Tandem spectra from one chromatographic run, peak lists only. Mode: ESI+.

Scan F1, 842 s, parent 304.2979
++++ [>70%]:
212.2333
++ [10-30%]:
213.2365	304.2983
+ [<10%]:
136.1068	150.1223	290.2089	302.1863	302.2805

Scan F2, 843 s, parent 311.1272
++++ [>70%]:
215.0315
+++ [30-70%]:
205.0353	217.0298
++ [10-30%]:
187.0251	207.0339	309.1373
+ [<10%]:
189.0236	210.1226	216.0348	218.0323	247.2020	255.2294	268.2636	268.2978	274.0650	292.0747	302.0700	311.1269

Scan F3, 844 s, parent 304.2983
++++ [>70%]:
212.2333
++ [10-30%]:
213.2369	304.2980
+ [<10%]:
150.1230	218.0738	227.1949	240.2289	288.0526	290.2083	301.1237	301.1604	302.1861	302.2829

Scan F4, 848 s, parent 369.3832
++++ [>70%]:
324.3246
++ [10-30%]:
283.2608	320.2543	325.3280
+ [<10%]:
137.1017	194.1105	280.1500	284.2646	311.2923	321.2585	326.3307	369.3847

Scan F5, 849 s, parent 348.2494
++++ [>70%]:
137.1018
+++ [30-70%]:
217.8575
++ [10-30%]:
138.1045	194.1105	222.1062	233.1726	235.8685	236.1220	248.1229	279.2255	283.2620
+ [<10%]:
206.1106	216.8634	218.8573	220.1267	234.1071	276.1570	284.2641

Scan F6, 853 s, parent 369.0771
++++ [>70%]:
137.1017	324.3248
+++ [30-70%]:
283.2611
++ [10-30%]:
320.2537	325.3278
+ [<10%]:
123.0853	138.1048	153.0972	170.0067	176.1394	254.8649	256.2617	268.2619	280.1492	284.2661	308.2925	321.2567	366.2246

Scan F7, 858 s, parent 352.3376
++++ [>70%]:
254.8658
+++ [30-70%]:
164.8678	255.8662	349.1821
++ [10-30%]:
137.1028	168.8634	194.1132	197.8877	203.8610	205.8564	210.8747	217.8564	218.8647	256.8651	258.8586	272.8778	273.8775	350.2291

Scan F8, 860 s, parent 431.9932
++++ [>70%]:
233.1720	431.9921
+++ [30-70%]:
415.2526	429.3181	429.9948
++ [10-30%]:
234.1752	269.1514	321.8921	392.8157	416.2567
+ [<10%]:
242.0444	262.8543	262.8998	308.1588	336.1896	390.1477	430.3194	430.3848

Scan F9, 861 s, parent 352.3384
++++ [>70%]:
254.8653
+++ [30-70%]:
133.9252	137.1016	172.8565	185.8868	190.8694	201.8613	221.8523	272.8761	295.2711	349.1826
++ [10-30%]:
117.0850	131.9239	159.8713	168.8624	210.8738	255.8631	278.2420

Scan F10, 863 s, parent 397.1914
++++ [>70%]:
154.1190	154.9970	159.9646	318.7902
+++ [30-70%]:
141.9535	169.9607	185.8882	190.8666	218.8620	224.8298	236.8309	242.8378	248.8755	295.2735	296.1292	296.2920	311.2924	393.2080

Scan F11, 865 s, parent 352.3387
++++ [>70%]:
172.8569	190.8686	200.8632
+++ [30-70%]:
155.1016	168.8617	173.8654	181.8034	185.8868	214.8705	218.8646	232.7678	254.8645	349.1831
++ [10-30%]:
201.8614	215.8636	224.8282	236.8310	250.7778

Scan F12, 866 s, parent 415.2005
++++ [>70%]:
172.8577
+++ [30-70%]:
159.9637	190.8681	200.8641	202.8672	203.8613	372.1750
++ [10-30%]:
201.8606	225.0412	231.8969	242.0437	252.8242	255.8286	260.8735	265.8563	280.8641	306.2782	335.1985

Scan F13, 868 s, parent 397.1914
++++ [>70%]:
169.9959	172.8581	190.8685	200.8627	218.8625	230.8642
+++ [30-70%]:
141.9530	154.9967	184.8579	185.8864	202.8683	212.8649	217.8561	224.8286	229.8575	242.7966	253.9982	295.2710

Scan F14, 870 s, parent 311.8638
++++ [>70%]:
265.8568	277.2146	279.2296	283.8680
+++ [30-70%]:
224.8306	242.8405	247.2019	248.8311	267.8541	272.8752	275.1985	285.8662	293.2091	293.8622	294.2399	295.2242	309.1301	310.3089

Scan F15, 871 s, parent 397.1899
++++ [>70%]:
185.8808
+++ [30-70%]:
131.9251	141.9521	162.8288	172.8547	184.0147	184.8579	190.8677	221.8674	242.7978	242.8409	244.7943	253.9972	260.0552	277.7780	296.7617	306.7590	311.2928

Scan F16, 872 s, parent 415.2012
++++ [>70%]:
246.8607	271.1530	349.1675
+++ [30-70%]:
141.9771	264.8690	268.1100	272.0562	286.8614	303.8835	311.1597	337.8308	365.1687	370.9008	372.7568	380.8333	411.3450	413.1801	413.2620

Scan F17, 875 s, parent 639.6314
++++ [>70%]:
329.3213
+++ [30-70%]:
119.0291	133.0434	149.0405	172.8576	194.1111	311.3098	330.3249	494.6696	507.3173	605.4300
++ [10-30%]:
134.0450	135.0404	157.1373	231.2117	264.0190	269.2629	439.0948

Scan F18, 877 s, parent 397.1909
++++ [>70%]:
141.9532	212.0452	335.1885
+++ [30-70%]:
159.9649	168.0557	169.9981	184.0140	198.0291	218.8632	226.0614	242.7948	246.8623	252.8706	266.1681	275.8827	279.8457	313.1646	315.1647

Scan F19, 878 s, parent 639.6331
++++ [>70%]:
639.6320
++ [10-30%]:
311.3114	329.3227
+ [<10%]:
166.0794	371.3148	406.3222	426.7937	498.6650	502.7673	507.3192	508.3242	544.7430	570.8773	581.7820	596.3455	605.4271	606.4301	607.4296

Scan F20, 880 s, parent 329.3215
++++ [>70%]:
172.8576
+++ [30-70%]:
162.8286	190.8681	207.8266	244.7934
++ [10-30%]:
121.0944	164.8244	182.8365	189.8609	197.7968	202.8686	218.8648	227.8336	235.8327	237.8306	237.8763	239.8304	246.8599

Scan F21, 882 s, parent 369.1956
++++ [>70%]:
172.8578	185.8886
+++ [30-70%]:
131.9244	155.9814	200.8642	201.8607	202.9545	203.8999	224.8298	244.7889	245.7999	253.9937	255.8271	265.8568	268.2618
++ [10-30%]:
113.9591	165.0855	234.8599

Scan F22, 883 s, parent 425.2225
++++ [>70%]:
169.9988	310.1583
+++ [30-70%]:
141.9548	184.0121	198.0296	213.8865	233.1731	240.0759	262.8547	266.1668	270.8327	282.1273	335.1867	339.1922	341.1969	342.1825	369.1958	387.2064

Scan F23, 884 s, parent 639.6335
++++ [>70%]:
133.0449	149.0397	311.3123	329.3221
+++ [30-70%]:
119.0292	127.0898	198.0309	310.1566	312.3155	314.3074	446.7917	471.7949	479.7759	605.4323	606.4318
++ [10-30%]:
330.3257	357.2100	443.6808

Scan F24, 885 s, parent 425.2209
++++ [>70%]:
310.1574
+++ [30-70%]:
141.9525	239.1460	311.8622	338.1891	369.1966	387.1642	387.2072	388.7299	405.1735
++ [10-30%]:
184.0132	266.1650	294.1971	295.2000	311.1591	335.1892	339.1932	405.2191

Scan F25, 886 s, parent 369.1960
++++ [>70%]:
201.8595	253.9967	280.8110
+++ [30-70%]:
172.8558	185.8885	192.9577	196.0153	200.8644	203.9006	210.0055	212.8638	216.9699	221.8665	242.7953	243.8255	244.7900	262.0274	268.2603

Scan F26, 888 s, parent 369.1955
++++ [>70%]:
253.9956
+++ [30-70%]:
113.9583	201.8596	226.0611	227.1249	231.8970	252.8676	255.8289	275.8867	282.8626	283.8680	328.0676
++ [10-30%]:
169.9980	254.0937	262.0287	262.8007	294.8644	306.7596

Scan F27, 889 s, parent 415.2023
++++ [>70%]:
169.9973	172.8569	227.0620	262.8532
+++ [30-70%]:
141.9669	159.9630	159.9774	213.0474	218.8655	223.8634	226.0632	226.8448	231.8966	240.0770	247.7952	252.0681	252.8288	277.1100

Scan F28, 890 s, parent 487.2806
++++ [>70%]:
310.1567	338.1882	461.2426
+++ [30-70%]:
254.0927	276.0082	282.8543	311.1655	328.1696	329.8682	345.0787	369.7708	371.7721	406.1480	415.2390	424.1587	444.2500	445.2534	448.1042

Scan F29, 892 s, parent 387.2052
++++ [>70%]:
149.0192
+++ [30-70%]:
167.0282	230.9356	364.0477
++ [10-30%]:
129.0485	231.9276	240.0783	241.1775	270.0280	275.8853	282.8584	296.8916	310.1548	328.9149	330.8497	346.0376	346.8885	371.3142

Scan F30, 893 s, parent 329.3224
++++ [>70%]:
244.7945	246.8599
+++ [30-70%]:
158.9568	202.8678	246.7905	254.8641	262.8047	264.8688	272.8773	285.2767
++ [10-30%]:
190.8680	190.9282	207.8280	217.8551	245.8006	248.8549	285.8186	292.0160

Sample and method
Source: Aspergillus oryzae
MS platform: impact II
Study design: Aspergillus oryzae RIB40 was cultured in three different media (YPD, AF6 and EG:JM) and profiled by LC-MS/MS. The design allows comparison of metabolite profiles across growth media.
Medium: YPD
Strain: RIB40
Dataset: Aspergillus oryzae RIB40 in different media
